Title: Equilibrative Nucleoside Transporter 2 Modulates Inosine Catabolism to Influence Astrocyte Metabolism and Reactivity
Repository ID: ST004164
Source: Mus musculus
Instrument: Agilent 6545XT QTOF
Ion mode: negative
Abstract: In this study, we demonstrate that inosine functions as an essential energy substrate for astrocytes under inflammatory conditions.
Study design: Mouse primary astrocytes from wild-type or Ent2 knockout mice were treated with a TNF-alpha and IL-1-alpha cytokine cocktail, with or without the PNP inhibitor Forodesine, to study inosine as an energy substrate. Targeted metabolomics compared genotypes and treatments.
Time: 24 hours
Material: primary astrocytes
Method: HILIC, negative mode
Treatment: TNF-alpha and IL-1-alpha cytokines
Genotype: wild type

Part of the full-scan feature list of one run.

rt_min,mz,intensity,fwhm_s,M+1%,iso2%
5.45,199.0,5.6e2,5,-,-
5.45,129.0,5.6e2,2,-,-
5.45,181.0,4.2e2,2,-,-
5.46,250.0,6.1e2,2,-,-
5.46,488.9,5.0e2,3,-,-
5.47,426.0,2.0e4,3,8,-
5.47,524.0,5.0e2,2,-,-
5.50,322.0,9.2e2,3,-,-
5.52,374.6,4.7e2,2,-,-
5.54,167.0,4.2e3,3,-,-
5.55,140.0,4.6e3,4,-,-
5.55,238.0,4.1e2,3,-,-
5.59,338.1,1.2e3,3,-,-
5.60,73.0,9.9e2,3,-,-
5.60,117.0,5.6e2,3,-,-
5.62,185.0,1.6e3,3,-,-
5.66,147.0,1.3e3,15,-,-
5.66,101.0,7.7e2,4,-,-
5.67,192.0,6.6e2,16,-,-
5.67,103.0,5.0e2,12,-,-
5.67,726.2,1.8e3,3,22,-
5.67,362.6,1.3e3,3,-,-
5.67,363.1,4.6e2,2,-,-
5.70,403.0,1.0e3,3,-,-
5.72,280.0,3.9e2,4,-,-
5.73,191.0,9.5e3,16,-,-
5.73,168.0,3.8e3,6,-,-
5.74,111.0,7.4e3,16,-,-
5.74,85.0,6.0e3,7,-,-
5.74,59.0,4.6e2,10,-,-
5.75,87.0,9.5e3,15,-,-
5.75,242.1,7.0e2,6,-,-
5.76,337.0,4.8e2,22,-,-
5.76,610.1,4.4e2,2,-,-
5.76,123.0,4.2e2,3,-,-
5.77,174.9,1.6e3,12,-,-
5.78,85.0,5.7e3,8,-,-
5.78,112.0,5.0e2,13,-,-
5.79,234.9,7.4e2,9,-,-
5.80,295.0,1.6e3,12,-,-
5.81,129.0,1.7e3,15,-,-
5.82,592.1,9.4e2,3,-,-
5.84,173.0,4.6e2,13,-,-
5.85,165.0,3.9e2,12,-,-
5.89,579.0,8.4e3,2,12,-
5.89,217.0,4.5e2,10,-,-
5.90,426.0,9.7e2,5,-,-
5.91,506.0,4.9e4,4,5,1
5.91,302.1,4.4e3,4,11,-
5.91,543.9,1.4e3,5,-,-
5.91,588.0,4.8e2,4,-,-
5.92,320.1,6.3e3,3,12,-
5.92,240.1,1.6e3,4,-,-
5.92,110.0,1.3e3,4,-,-
5.92,216.1,6.3e2,3,-,-
5.92,196.1,4.1e2,2,-,-
5.92,528.0,7.5e2,6,-,-
5.95,194.9,5.8e2,18,-,-
5.97,273.0,3.8e2,5,-,-
5.97,97.0,4.4e3,11,-,-
5.97,294.0,3.7e2,4,-,-
6.03,436.1,1.9e3,3,-,-
6.03,435.1,5.4e2,10,-,-
6.05,442.0,9.5e2,4,-,-
6.05,259.0,7.1e2,3,-,-
6.10,190.0,1.3e3,14,-,-
6.11,78.0,3.8e2,8,-,-
6.12,173.0,1.4e3,5,-,-
6.12,154.9,1.2e3,7,-,-
6.12,59.0,5.3e2,11,-,-
6.12,141.0,3.7e2,7,-,-
6.12,197.0,3.7e2,9,-,-
6.12,77.0,1.4e3,14,-,-
6.16,403.6,6.2e2,4,-,-
6.17,483.0,2.0e3,4,-,-
6.17,305.6,6.6e2,4,-,-
6.17,305.1,2.5e3,5,-,-
6.17,306.1,9.7e2,5,-,-
6.18,611.1,4.1e4,4,13,5
6.18,272.1,1.1e3,4,-,-
6.18,649.1,9.6e2,5,-,-
6.19,633.1,6.4e2,4,-,-
6.19,304.1,4.9e2,4,-,-
6.22,230.5,4.4e2,2,-,-
6.24,295.0,4.1e2,9,-,-
6.32,79.0,6.5e3,2,-,-
6.33,535.1,6.2e2,3,-,-
6.35,482.0,6.7e2,4,-,-
6.42,145.1,1.2e3,7,-,-
6.45,80.9,3.7e2,17,-,-
6.46,265.1,4.4e2,25,-,-
6.47,295.0,5.6e2,4,-,-
6.47,85.0,1.5e3,7,-,-
6.47,522.0,1.4e3,5,-,-
6.48,79.0,6.0e3,9,-,-
6.48,176.9,4.7e2,29,-,-
6.50,116.9,4.5e2,21,-,-
6.61,79.0,4.3e3,3,-,-
6.66,79.0,3.9e3,6,-,-
6.71,121.0,2.6e3,92,-,-
6.71,216.1,3.9e2,3,-,-
6.76,85.0,4.7e2,4,-,-
6.78,79.0,3.1e3,4,-,-
6.81,85.0,4.9e2,8,-,-
6.81,234.0,4.6e2,27,-,-
6.81,159.1,4.2e2,4,-,-
6.86,79.0,3.1e3,4,-,-
6.91,79.0,2.8e3,4,-,-
6.99,79.0,2.5e3,4,-,-
7.01,234.0,4.2e2,14,-,-
7.01,85.0,4.3e2,21,-,-
7.06,79.0,2.5e3,3,-,-
7.13,79.0,2.3e3,6,-,-
7.16,234.0,4.1e2,10,-,-
7.22,62.0,5.5e2,137,-,-
7.25,234.0,4.0e2,6,-,-
7.30,234.0,3.7e2,5,-,-
7.31,85.0,4.5e2,16,-,-
7.31,79.0,1.9e3,4,-,-
7.33,116.9,4.7e2,48,-,-
7.34,79.0,1.8e3,9,-,-
7.36,257.0,3.6e2,3,-,-
7.36,234.0,4.4e2,6,-,-
7.43,292.9,3.7e2,15,-,-
7.44,165.0,7.8e2,185,-,-
7.45,156.9,5.9e2,56,-,-
7.47,234.0,4.5e2,6,-,-
7.49,176.9,4.3e2,47,-,-
7.51,265.1,4.5e2,43,-,-
7.51,234.0,4.0e2,4,-,-
7.54,232.9,1.6e3,48,-,-
7.58,167.0,4.0e2,17,-,-
7.60,1239.7,4.9e2,4,-,-
7.61,1239.9,4.0e2,3,-,-
7.71,116.9,4.9e2,114,-,-
7.72,79.0,1.6e3,11,-,-
7.73,233.9,4.7e2,55,-,-
7.84,79.0,1.5e3,8,-,-
7.84,87.0,8.8e2,76,-,-
7.85,197.0,1.9e3,94,-,-
7.96,85.0,5.5e2,108,-,-
7.97,121.0,2.5e3,250,-,-
7.97,234.0,5.3e2,157,-,-
8.02,164.0,3.9e2,11,-,-
8.07,79.0,1.5e3,9,-,-
8.17,80.9,3.9e2,54,-,-
8.22,417.1,3.7e2,4,-,-
8.25,194.9,9.6e2,112,-,-
8.27,111.0,5.1e2,74,-,-
8.30,79.0,1.2e3,3,-,-
8.34,417.1,4.2e2,45,-,-
8.36,79.0,1.2e3,4,-,-
8.43,79.0,1.2e3,4,-,-
8.50,416.1,3.7e2,7,-,-
8.54,176.9,5.3e2,235,-,-
8.57,79.0,1.3e3,14,-,-
8.68,303.5,4.5e2,13,-,-
8.69,252.0,4.2e2,19,-,-
8.71,79.0,1.1e3,6,-,-
8.80,62.0,4.3e2,23,-,-
8.80,136.9,2.5e3,236,-,-
8.84,197.0,2.1e3,12,-,-
8.84,79.0,9.8e2,3,-,-
8.85,683.3,9.1e2,17,-,-
8.85,173.0,1.1e4,243,-,-
8.87,154.9,8.5e3,238,10,-
8.88,174.0,9.5e2,240,-,-
8.90,79.0,1.1e3,5,-,-
8.90,175.0,7.5e2,232,-,-
9.04,197.0,2.0e3,16,-,-
9.06,79.0,1.1e3,12,-,-
9.09,463.0,3.6e2,5,-,-
9.09,95.0,2.4e3,331,-,-
9.10,119.0,3.1e3,364,-,-
9.10,156.9,6.5e2,221,-,-
9.10,179.0,5.6e2,246,-,-
9.13,77.0,1.1e4,327,-,-
9.14,463.1,3.7e2,6,-,-
9.16,111.0,4.2e2,51,-,-
9.19,79.0,1.0e3,4,-,-
9.20,303.5,4.1e2,11,-,-
9.21,477.7,3.8e2,5,-,-
9.25,79.0,1.1e3,5,-,-
9.32,197.0,1.9e3,32,-,-
9.34,477.7,4.8e2,4,-,-
9.37,463.1,4.3e2,8,-,-
9.39,97.0,4.5e2,80,-,-
9.50,484.1,3.8e2,20,-,-
9.56,78.0,7.9e2,239,-,-
9.59,83.0,4.3e2,30,-,-
9.62,234.9,3.7e2,83,-,-
9.64,303.5,4.0e2,20,-,-
9.65,85.0,3.8e2,23,-,-
9.69,79.0,1.0e3,8,-,-
9.74,79.0,9.9e2,5,-,-
9.77,466.8,3.9e2,7,-,-
9.88,79.0,8.9e2,8,-,-
9.92,62.0,4.2e2,17,-,-
9.92,478.1,3.7e2,17,-,-
9.93,111.0,4.1e2,14,-,-
